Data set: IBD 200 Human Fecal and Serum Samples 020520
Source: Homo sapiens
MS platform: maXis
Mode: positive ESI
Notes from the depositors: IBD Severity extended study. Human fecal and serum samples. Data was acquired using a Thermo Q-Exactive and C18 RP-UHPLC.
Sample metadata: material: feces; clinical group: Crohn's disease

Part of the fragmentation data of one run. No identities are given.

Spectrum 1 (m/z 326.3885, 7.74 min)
(105.0691,18) (186.2215,100) (187.2250,15)

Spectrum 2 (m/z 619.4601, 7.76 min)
(248.9838,3) (269.9395,4) (289.9441,8) (331.9535,5)
(349.9619,4) (351.9607,7) (393.9726,16) (395.9706,4)
(413.9790,14) (415.9742,14) (416.9551,3) (455.9876,23)
(457.9846,5) (475.9962,14) (476.9931,3) (477.9893,49)
(478.9855,8) (540.0060,100) (541.0131,9) (558.0179,35)
(559.0208,5)

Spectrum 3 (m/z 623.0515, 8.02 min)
(290.9315,5) (331.9527,9) (333.9531,4) (351.9586,5)
(353.9526,4) (393.9728,16) (413.9789,9) (415.9763,11)
(455.9872,20) (457.9846,5) (475.9926,16) (477.9892,36)
(540.0062,100) (541.0084,9) (558.0168,31) (559.0234,6)

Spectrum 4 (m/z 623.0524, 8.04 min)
(269.9352,7) (289.9440,5) (331.9547,12) (353.9565,7)
(393.9708,23) (413.9747,11) (415.9726,8) (455.9891,24)
(457.9828,7) (475.9922,17) (477.9894,32) (478.9855,7)
(540.0049,100) (541.0022,9) (558.0153,33)

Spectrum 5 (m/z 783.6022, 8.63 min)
(158.9621,4) (311.1477,3) (339.2640,6) (355.2629,100)
(356.2639,21) (357.2809,43) (358.2809,16) (373.2745,18)
(374.2761,6) (711.5386,9) (712.5117,3) (729.5329,12)
(747.5607,6) (748.5764,4)

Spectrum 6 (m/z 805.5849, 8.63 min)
(158.9589,50) (193.1275,47) (226.9462,100) (311.1387,50)
(552.1899,44) (579.2350,58) (611.1093,60)

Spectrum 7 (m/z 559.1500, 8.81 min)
(123.0402,100) (158.9605,67) (163.0727,68) (193.0846,73)
(200.9532,80) (207.1381,78) (237.1095,61) (244.8417,67)
(253.1473,67)

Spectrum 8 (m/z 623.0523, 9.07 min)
(125.9912,6) (289.9411,5) (351.9579,7) (353.9523,5)
(373.9629,5) (393.9676,18) (413.9750,9) (415.9736,15)
(455.9879,23) (457.9798,7) (475.9911,20) (477.9890,37)
(540.0048,100) (541.0126,15) (558.0148,39)

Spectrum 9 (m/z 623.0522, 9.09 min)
(269.9376,4) (289.9428,4) (290.9301,5) (331.9500,12)
(351.9585,6) (353.9555,6) (373.9653,4) (391.9772,4)
(393.9702,17) (395.9621,3) (413.9772,11) (415.9750,13)
(416.9717,3) (455.9882,21) (457.9874,4) (475.9915,19)
(477.9896,29) (478.9878,4) (540.0056,100) (541.0131,11)
(558.0182,26)

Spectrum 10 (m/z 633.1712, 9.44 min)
(123.0415,62) (128.0790,42) (137.0551,60) (158.9647,100)
(163.1498,42) (184.8878,47) (195.1012,46) (197.0786,56)
(226.9510,84) (294.1357,45) (294.8661,77) (327.1455,40)
(335.1866,52) (362.8586,42) (629.3773,52) (631.4773,73)

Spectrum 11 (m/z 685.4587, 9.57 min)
(123.0400,100) (179.0717,43) (181.0835,41) (184.8854,29)
(191.1075,27) (197.0750,35) (209.0762,33) (216.9269,71)
(223.0927,40) (255.1276,31) (293.1307,35) (295.1857,27)
(307.1195,35) (309.1326,31) (312.1607,28) (325.1606,29)
(353.1767,29) (367.1685,29) (601.2110,29)

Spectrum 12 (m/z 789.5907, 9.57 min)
(128.1054,43) (137.0560,90) (181.0795,40) (226.9511,61)
(239.0878,41) (271.1162,45) (293.1310,48) (295.1544,100)
(351.1682,47) (385.1769,47) (401.1858,42) (416.2868,42)
(446.8047,55) (611.2852,39)

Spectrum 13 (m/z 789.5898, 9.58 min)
(123.0405,100) (124.0844,27) (137.0558,25) (184.8888,38)
(195.0986,46) (200.9519,44) (226.9504,69) (235.1345,27)
(237.1118,29) (251.1283,35) (271.1159,22) (293.2056,22)
(297.1326,29) (332.9014,22) (339.1776,28) (365.1876,24)
(385.1769,25) (401.1832,27) (415.2800,28) (423.2043,30)
(429.2220,36) (513.2601,26)

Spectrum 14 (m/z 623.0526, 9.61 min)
(158.9642,6) (226.9486,4) (267.1185,4) (290.9232,6)
(311.1446,4) (331.9505,9) (351.9559,5) (352.9441,6)
(353.9489,4) (373.9673,4) (393.9717,17) (411.9872,4)
(413.9709,14) (415.9744,9) (455.9869,16) (457.9859,6)
(475.9939,15) (477.9886,32) (540.0054,100) (541.0064,7)
(558.0128,29) (560.0269,4)

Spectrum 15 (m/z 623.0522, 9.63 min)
(125.9916,5) (216.9221,4) (248.9809,4) (267.9404,5)
(289.9357,5) (331.9564,12) (351.9627,5) (353.9591,4)
(393.9698,19) (395.9675,6) (413.9774,14) (415.9686,17)
(416.9529,5) (455.9873,15) (456.9937,5) (457.9844,5)
(475.9958,24) (477.9886,39) (478.9882,6) (540.0061,100)
(541.0075,12) (558.0156,35)

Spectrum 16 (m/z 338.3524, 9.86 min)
(67.0544,16) (69.0698,61) (71.0861,17) (79.0534,22)
(81.0692,48) (83.0854,100) (86.0596,24) (91.0555,20)
(93.0696,46) (95.0851,54) (97.0650,43) (97.1010,71)
(100.0754,47) (107.0844,43) (109.1008,34) (111.0787,29)
(114.0914,19) (121.0997,39) (125.0949,24) (135.1168,41)
(139.1105,23) (149.1314,19)

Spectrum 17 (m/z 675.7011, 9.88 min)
(83.0849,5) (97.1011,5) (123.1154,3) (128.1059,3)
(135.1154,5) (149.1337,4) (153.1264,3) (170.1541,3)
(184.1695,4) (198.1840,4) (200.9518,6) (212.2023,3)
(226.2143,3) (254.2456,4) (303.3064,12) (304.3040,4)
(321.3146,20) (322.3173,5) (338.3422,100) (339.3457,26)
(340.3474,4)

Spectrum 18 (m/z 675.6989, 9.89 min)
(97.1010,11) (100.0748,5) (109.1014,4) (114.0918,6)
(125.1327,5) (128.1073,8) (139.1133,4) (142.1212,5)
(149.1332,5) (163.1472,7) (170.1552,4) (184.1692,7)
(198.1852,5) (200.9515,5) (226.2180,4) (254.2463,4)
(303.3035,18) (304.3086,5) (321.3163,33) (322.3179,7)
(338.3409,100) (339.3431,32)

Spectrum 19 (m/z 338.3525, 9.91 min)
(67.0543,20) (69.0696,87) (71.0853,24) (79.0539,36)
(81.0698,58) (83.0852,100) (86.0597,33) (93.0695,61)
(95.0856,62) (97.0641,45) (97.1008,82) (100.0753,56)
(107.0849,49) (109.1005,30) (111.0795,40) (111.1165,20)
(114.0910,45) (121.1004,52) (125.0952,30) (128.1063,19)
(135.1160,45) (149.1323,32)

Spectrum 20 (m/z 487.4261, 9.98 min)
(80.9476,100) (82.9442,22) (90.9744,55) (123.0413,80)
(137.0584,52) (139.0730,28) (148.9340,31) (158.9634,40)
(162.9979,28) (179.1044,32) (184.8899,56) (195.0570,35)
(209.0795,28) (226.9518,22) (237.1063,34) (485.3631,22)
(485.3938,42)

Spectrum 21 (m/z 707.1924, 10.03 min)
(123.0403,32) (137.0566,60) (153.0502,39) (200.9502,99)
(207.1042,31) (216.9267,31) (226.9510,100) (237.1105,43)
(251.1265,35) (290.1491,28) (295.1518,30) (311.1446,46)
(336.9270,44) (339.1779,33) (349.1574,48) (351.1712,27)
(389.2939,32) (413.1881,25) (421.1860,28) (511.2475,29)
(600.9644,27) (705.3315,26)

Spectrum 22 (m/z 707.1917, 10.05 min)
(123.0431,36) (123.1154,31) (158.9635,27) (164.0792,23)
(200.9514,100) (201.9563,24) (223.0910,39) (226.9527,94)
(231.0606,24) (251.1235,52) (253.1071,25) (278.1417,23)
(295.1489,28) (325.1177,25) (365.1561,37) (367.1728,36)
(421.1856,22) (501.2664,22) (607.4031,35) (703.5428,27)
(705.5281,26) (705.5923,24)

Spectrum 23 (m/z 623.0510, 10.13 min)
(90.9764,9) (123.0399,9) (137.0597,5) (200.9501,6)
(216.9218,8) (226.9542,6) (269.9345,9) (293.1399,7)
(307.1466,6) (331.9470,11) (345.1534,5) (351.9622,8)
(393.9619,8) (413.9828,10) (415.9716,12) (455.9865,18)
(457.9815,10) (475.9932,18) (477.9873,31) (478.9890,7)
(540.0049,100) (558.0142,25)

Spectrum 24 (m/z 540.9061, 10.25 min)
(123.0424,21) (124.0468,6) (139.0380,7) (179.0669,13)
(181.0819,14) (193.0839,6) (200.9516,100) (216.9237,11)
(223.1261,7) (226.9522,8) (237.1064,9) (277.1426,12)
(293.1355,6) (295.1522,7) (323.1427,7) (325.1569,9)
(336.9236,17) (351.1820,12) (409.2267,9) (538.2674,14)
(539.2399,10) (539.2815,13)

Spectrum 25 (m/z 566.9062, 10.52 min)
(90.9763,10) (123.0412,12) (137.0544,7) (158.9622,14)
(179.0664,10) (181.0818,18) (193.0805,9) (209.0746,12)
(226.9510,100) (237.1105,8) (253.1021,19) (277.1388,7)
(283.1096,7) (293.1422,13) (294.9334,12) (295.9439,7)
(309.1654,9) (311.1463,10) (362.9250,35) (430.9200,6)
(565.2414,9) (565.2977,25)

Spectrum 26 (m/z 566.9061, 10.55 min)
(83.0576,6) (123.0423,21) (158.9623,19) (181.0811,6)
(193.0871,12) (195.0956,8) (200.9529,6) (226.9506,100)
(227.9593,6) (237.1095,12) (238.1157,6) (251.1263,6)
(280.1243,6) (295.1667,7) (305.1415,6) (309.1329,11)
(362.9282,16) (395.2794,6) (430.9143,12) (564.3901,6)
(565.2668,17) (565.3156,16)

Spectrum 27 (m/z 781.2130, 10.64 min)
(123.0416,44) (158.9634,49) (181.1204,22) (205.0437,20)
(211.0926,42) (216.9166,35) (218.9226,26) (225.1111,19)
(226.9523,100) (251.1230,29) (271.1122,32) (284.9102,22)
(291.1832,20) (311.1429,33) (362.9249,23) (367.1686,20)
(374.0959,23) (378.9141,28) (393.1858,22) (420.8891,27)
(779.4000,26) (779.4474,21)

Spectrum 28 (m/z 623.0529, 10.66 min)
(90.9776,9) (158.9621,30) (195.1023,8) (197.0806,8)
(200.9512,11) (216.9223,18) (226.9517,23) (237.1062,9)
(251.1229,12) (280.8903,9) (293.1374,8) (321.1296,9)
(331.9473,10) (353.9543,9) (393.9685,30) (413.9740,15)
(415.9713,15) (475.9907,14) (477.9877,45) (540.0071,100)
(541.0120,19) (558.0158,24)

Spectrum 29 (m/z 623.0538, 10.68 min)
(90.9775,29) (121.0623,7) (123.0390,23) (123.9953,10)
(158.9650,30) (193.0838,8) (200.9513,19) (216.9220,20)
(226.9524,39) (269.9352,8) (295.1525,7) (331.9561,12)
(352.8945,9) (393.9684,20) (415.9738,10) (455.9913,10)
(475.9854,14) (477.9921,27) (540.0095,100) (541.0070,7)
(558.0153,28) (621.3602,14)

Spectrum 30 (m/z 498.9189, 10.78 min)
(83.0608,5) (90.9757,11) (123.0414,11) (137.0561,7)
(158.9635,31) (181.0838,7) (195.0955,5) (196.8619,4)
(197.0786,8) (226.9509,100) (235.1331,4) (237.1091,14)
(239.0893,4) (251.1223,5) (253.1071,7) (255.1169,5)
(293.1396,7) (295.1094,5) (311.1483,5) (367.1808,6)
(439.2319,4) (497.2707,12)

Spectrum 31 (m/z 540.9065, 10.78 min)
(123.0425,14) (124.0441,11) (137.0561,12) (158.9634,11)
(181.0787,19) (193.0815,10) (197.0782,9) (200.9513,100)
(223.0910,8) (226.9470,22) (235.1282,8) (237.1100,20)
(253.1065,18) (283.1144,11) (295.1185,8) (299.3046,13)
(311.1459,11) (336.9255,16) (381.1875,10) (538.2684,11)
(539.2573,12) (539.2819,17)

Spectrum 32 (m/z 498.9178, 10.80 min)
(90.9762,19) (123.0415,25) (137.0567,14) (138.0627,7)
(158.9627,61) (164.0820,5) (179.0655,6) (179.0994,6)
(197.0763,12) (209.0821,7) (211.0993,7) (226.9511,100)
(235.1297,7) (237.1105,7) (277.1425,5) (293.1344,6)
(295.1511,11) (311.1510,6) (325.1607,5) (368.1777,5)
(497.2063,8) (497.2730,11)

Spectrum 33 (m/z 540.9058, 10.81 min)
(137.0586,9) (163.0712,6) (193.0840,8) (195.1013,11)
(200.9534,100) (201.9520,9) (226.9539,16) (237.1071,10)
(251.1230,9) (253.1072,9) (253.1398,7) (256.2627,10)
(267.1200,9) (278.1464,6) (282.2811,7) (295.1500,8)
(311.1476,10) (323.1428,7) (336.9268,45) (351.1950,6)
(539.2615,19) (539.3307,10)

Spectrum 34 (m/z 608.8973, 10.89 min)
(90.9759,6) (137.0596,13) (158.9635,10) (179.0653,6)
(200.9513,100) (206.8949,6) (216.9223,8) (226.9537,24)
(268.9594,8) (271.1117,5) (279.1226,5) (319.1910,6)
(336.9272,66) (347.1871,8) (352.1744,6) (404.9227,15)
(405.9138,6) (472.9027,20) (605.3873,6) (606.3271,7)
(607.3041,9) (607.3723,8)

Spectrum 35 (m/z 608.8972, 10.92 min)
(90.9754,7) (123.0411,8) (137.0554,8) (158.9624,20)
(175.0424,7) (181.0843,7) (184.8864,7) (195.0983,7)
(200.9504,100) (216.9198,10) (223.0956,14) (226.9520,15)
(235.1295,8) (238.1138,7) (277.1426,10) (307.1492,9)
(323.1485,8) (336.9240,14) (349.1218,6) (351.1776,16)
(606.3740,6) (607.3748,6)

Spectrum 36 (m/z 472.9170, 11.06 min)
(90.9761,8) (123.0415,6) (132.9861,4) (137.0565,5)
(158.9615,5) (181.0836,10) (197.0768,15) (200.9505,100)
(209.0721,5) (226.9509,9) (253.1039,8) (283.1064,6)
(336.9287,7) (337.1622,6) (471.2183,5) (471.3340,17)

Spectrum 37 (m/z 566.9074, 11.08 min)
(90.9779,7) (123.0409,9) (137.0561,9) (158.9606,11)
(179.0700,4) (200.9541,4) (226.9510,100) (227.9624,5)
(251.1256,8) (267.1211,4) (293.1439,5) (294.9366,12)
(295.1566,6) (309.1722,4) (323.1464,4) (362.9242,30)
(430.9023,5) (495.2272,4) (563.2755,4) (563.3760,4)
(565.2972,11) (565.3353,7)

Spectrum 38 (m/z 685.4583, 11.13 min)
(90.9750,23) (123.0406,47) (137.0560,22) (158.9636,48)
(164.0804,20) (179.0673,16) (181.0879,15) (200.9519,34)
(209.0759,39) (216.9211,93) (218.9175,30) (226.9513,100)
(237.1084,37) (253.1048,26) (267.1170,17) (284.9042,16)
(295.1490,34) (327.1461,18) (352.8995,23) (410.8579,24)
(413.2038,19) (683.5359,16)

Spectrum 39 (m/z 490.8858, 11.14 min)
(80.9480,12) (90.9749,9) (123.0406,11) (137.0552,13)
(158.9624,39) (163.0011,14) (171.0641,6) (193.0808,8)
(209.0759,6) (216.9225,81) (218.9193,27) (226.9510,100)
(227.9545,7) (233.1162,8) (242.8501,8) (252.8808,6)
(294.9328,7) (297.1317,10) (352.8962,8) (489.2411,12)
(489.3169,10) (489.3673,12)

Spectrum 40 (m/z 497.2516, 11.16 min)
(90.9763,75) (123.0414,23) (138.0612,8) (158.9632,100)
(179.0710,15) (181.0848,16) (193.0847,7) (195.0950,6)
(197.0766,6) (219.0961,6) (221.1098,6) (226.9518,53)
(235.1324,6) (237.1081,6) (251.0880,6) (251.1266,10)
(274.8050,7) (283.1109,9) (318.7882,12) (325.1298,6)
(495.2503,7) (495.2920,6)

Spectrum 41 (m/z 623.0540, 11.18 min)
(90.9768,19) (123.0427,10) (124.0489,10) (158.9636,27)
(163.0747,9) (181.0853,16) (197.0752,9) (200.9502,19)
(216.9239,30) (226.9523,81) (295.1492,14) (323.1455,10)
(393.9715,17) (415.9716,15) (455.9864,9) (475.9944,22)
(477.9898,29) (540.0074,100) (558.0250,26) (559.0109,10)
(620.4535,11) (621.4099,9)

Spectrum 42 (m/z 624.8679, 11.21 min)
(158.9646,6) (200.9516,3) (216.9212,4) (218.9189,5)
(226.9524,7) (477.9862,5) (540.0059,13) (558.0167,4)
(622.0292,100) (623.0355,16)

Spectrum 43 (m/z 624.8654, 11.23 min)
(158.9619,4) (195.0987,3) (216.9238,6) (226.9501,12)
(237.1097,4) (393.9690,4) (477.9872,5) (540.0076,14)
(558.0201,4) (622.0295,100) (623.0345,25)

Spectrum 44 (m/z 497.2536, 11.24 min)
(90.9770,44) (123.0416,16) (137.0550,13) (158.9631,100)
(177.0892,7) (179.0665,6) (181.0793,11) (193.0829,13)
(226.9504,58) (235.1289,13) (237.1059,14) (251.1251,11)
(253.1399,6) (277.1450,6) (293.1414,11) (293.1709,6)
(295.1477,6) (303.1576,6) (307.1512,6) (309.1648,7)
(369.1820,7) (495.3157,7)

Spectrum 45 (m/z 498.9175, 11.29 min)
(83.0601,7) (90.9758,11) (123.0411,10) (137.0572,5)
(139.0718,4) (158.9626,37) (177.0885,5) (179.0685,4)
(179.1056,4) (181.0810,4) (195.0939,5) (211.0913,5)
(226.9509,100) (227.9567,5) (235.1301,3) (237.1058,8)
(283.1198,5) (294.9357,4) (295.1103,4) (307.1497,6)
(311.1448,7) (497.2431,9)

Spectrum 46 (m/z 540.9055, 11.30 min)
(123.0436,8) (139.0745,7) (161.0210,6) (197.0811,7)
(200.9522,100) (201.9566,7) (209.0748,8) (216.9229,14)
(221.1111,7) (235.0974,6) (235.1265,6) (237.1086,6)
(239.1302,7) (251.0918,6) (253.1042,8) (311.1542,5)
(323.1421,5) (325.1619,5) (336.9247,25) (351.1707,7)
(538.2498,5) (539.2836,15)

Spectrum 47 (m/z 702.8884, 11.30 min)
(90.9790,5) (123.0398,6) (158.9637,35) (164.0812,5)
(179.0638,5) (200.9520,8) (216.9215,8) (226.9523,100)
(243.9378,4) (251.1287,6) (253.1062,5) (298.9744,7)
(311.1448,5) (362.9245,12) (430.9014,8) (483.2319,9)
(645.3783,7) (671.3803,43) (672.3986,8) (673.3905,9)
(699.4042,6) (699.5947,6)

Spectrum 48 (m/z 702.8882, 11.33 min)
(90.9762,14) (123.0422,9) (158.9632,11) (162.9990,3)
(179.0679,4) (181.0839,4) (184.8902,4) (195.0993,4)
(200.9527,7) (216.9245,4) (226.9500,100) (253.1049,3)
(265.1007,4) (311.1401,5) (355.1661,4) (362.9281,12)
(430.9039,4) (437.1906,4) (671.3821,24) (672.3962,10)
(699.5947,5) (700.5826,4)

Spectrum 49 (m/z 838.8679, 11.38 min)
(123.0415,7) (158.9622,9) (162.9043,5) (200.9503,6)
(216.9203,8) (226.9503,100) (227.9485,5) (251.1245,6)
(259.0505,5) (293.1422,6) (294.9412,8) (362.9283,33)
(379.1689,5) (382.1483,5) (420.8858,5) (422.8826,5)
(423.1988,6) (430.9114,57) (431.9164,7) (498.8892,5)
(566.8849,14) (835.4117,5)

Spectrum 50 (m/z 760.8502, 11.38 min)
(125.0596,5) (158.9635,7) (197.0797,6) (200.9520,14)
(209.0750,9) (216.9207,29) (217.0436,5) (226.9514,100)
(265.1140,7) (277.1070,5) (284.9058,8) (291.1582,5)
(307.1507,7) (339.1415,5) (352.8988,25) (354.8911,16)
(362.9287,10) (407.2128,6) (420.8846,13) (430.9120,10)
(475.3743,6) (489.8693,6)

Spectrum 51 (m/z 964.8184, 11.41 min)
(90.9764,12) (132.9853,8) (158.9635,19) (200.9512,11)
(216.9204,19) (226.9515,100) (294.9384,15) (352.8946,21)
(362.9278,31) (420.8853,39) (422.8853,8) (430.9133,34)
(488.8679,18) (498.9029,14) (556.8668,17) (566.8906,18)
(624.8459,16) (634.8778,14) (692.8321,13) (702.8605,12)
(760.8234,9) (770.8635,9)

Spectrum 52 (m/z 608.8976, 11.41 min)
(64.9784,6) (90.9766,13) (121.0609,6) (123.0412,17)
(132.9877,7) (137.0577,6) (139.0710,5) (158.9593,12)
(163.0698,5) (193.0800,5) (195.0999,11) (200.9517,100)
(218.9194,11) (226.9501,7) (237.1087,8) (307.1541,8)
(336.9270,11) (423.2079,6) (605.4470,5) (606.3682,6)
(606.4211,5) (607.3198,7)

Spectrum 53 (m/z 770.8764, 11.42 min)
(123.0424,7) (158.9655,15) (191.0285,5) (200.9502,10)
(216.9206,6) (226.9517,100) (237.1126,7) (252.8761,5)
(253.1047,7) (253.1425,7) (279.1202,7) (294.9323,6)
(298.9698,9) (299.1120,5) (336.9321,7) (342.8667,6)
(362.9251,24) (377.1982,6) (382.9742,5) (430.9115,12)
(498.9077,7) (509.2368,5)

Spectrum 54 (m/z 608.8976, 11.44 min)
(64.9757,6) (123.0394,11) (132.9864,5) (158.9613,6)
(172.9766,4) (183.0694,4) (200.9506,100) (206.0875,5)
(209.0820,4) (216.9280,6) (221.0757,6) (226.9510,11)
(237.1111,9) (249.1078,9) (251.0857,5) (309.1539,4)
(311.1433,12) (319.2190,4) (323.1556,5) (336.9273,26)
(465.2430,5) (606.4414,7)

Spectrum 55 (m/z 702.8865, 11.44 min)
(90.9757,12) (103.0132,5) (137.0569,4) (147.0085,4)
(158.9615,13) (163.0710,4) (193.0801,4) (200.9538,9)
(206.9016,4) (217.9296,4) (226.9514,100) (227.9516,7)
(253.1443,3) (295.1523,3) (309.1692,6) (311.1432,4)
(351.1741,4) (359.1702,4) (362.9261,24) (399.2074,3)
(430.9102,8) (699.6240,7)

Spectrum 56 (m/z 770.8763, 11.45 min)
(123.0412,10) (151.0339,6) (158.9641,7) (179.1002,9)
(195.1001,5) (197.0788,6) (200.9532,5) (226.9503,100)
(228.9578,6) (260.0633,6) (272.9662,5) (279.1235,6)
(298.9746,10) (309.1696,5) (336.9311,10) (337.1655,5)
(342.8658,6) (362.9288,38) (369.1873,5) (391.2026,5)
(430.9122,22) (710.6560,5)

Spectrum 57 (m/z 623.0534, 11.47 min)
(158.9645,7) (200.9501,10) (216.9221,32) (226.9507,100)
(235.1298,7) (238.1081,7) (284.9198,6) (293.1363,9)
(293.1782,7) (295.1518,7) (311.1404,10) (323.1437,8)
(336.9321,7) (339.1403,7) (351.1404,7) (352.8969,20)
(362.9183,8) (420.8837,11) (539.9488,8) (541.0101,7)
(621.3150,8) (621.3509,11)

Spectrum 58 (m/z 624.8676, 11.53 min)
(90.9757,6) (123.0411,3) (158.9635,5) (216.9235,8)
(226.9503,11) (477.9844,4) (540.0048,11) (622.0280,100)
(623.0304,21)

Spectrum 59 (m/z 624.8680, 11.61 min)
(158.9626,5) (216.9235,5) (226.9492,11) (477.9879,4)
(540.0043,8) (558.0121,4) (622.0281,100) (623.0316,17)

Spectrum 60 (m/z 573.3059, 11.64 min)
(90.9765,5) (103.0115,5) (123.0415,5) (124.0462,9)
(132.9873,5) (143.0442,4) (181.0855,4) (197.0819,5)
(200.9495,17) (225.0662,5) (233.9131,5) (235.1325,5)
(251.1196,5) (267.1199,6) (267.1575,5) (281.1433,5)
(298.9692,4) (313.0580,5) (530.0356,4) (571.3207,6)
(571.5082,100) (571.5697,5)

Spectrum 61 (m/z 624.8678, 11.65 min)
(158.9630,3) (200.9500,5) (216.9218,7) (218.9188,3)
(226.9506,15) (455.9877,4) (477.9882,6) (540.0061,14)
(622.0277,100) (623.0275,16)

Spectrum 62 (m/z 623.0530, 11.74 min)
(83.0610,6) (90.9759,12) (123.0424,15) (151.0775,7)
(158.9634,18) (181.0877,11) (200.9516,13) (209.0791,10)
(216.9208,42) (226.9509,100) (237.1104,12) (295.1552,11)
(325.1632,7) (336.9302,6) (337.1648,6) (352.9005,22)
(354.8987,10) (540.0012,9) (620.4000,7) (621.2986,8)
(621.3448,9) (621.3975,11)

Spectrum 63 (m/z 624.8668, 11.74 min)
(90.9764,3) (123.0407,4) (216.9214,6) (226.9531,5)
(477.9860,6) (540.0013,11) (558.0132,6) (622.0296,100)
(623.0290,18)
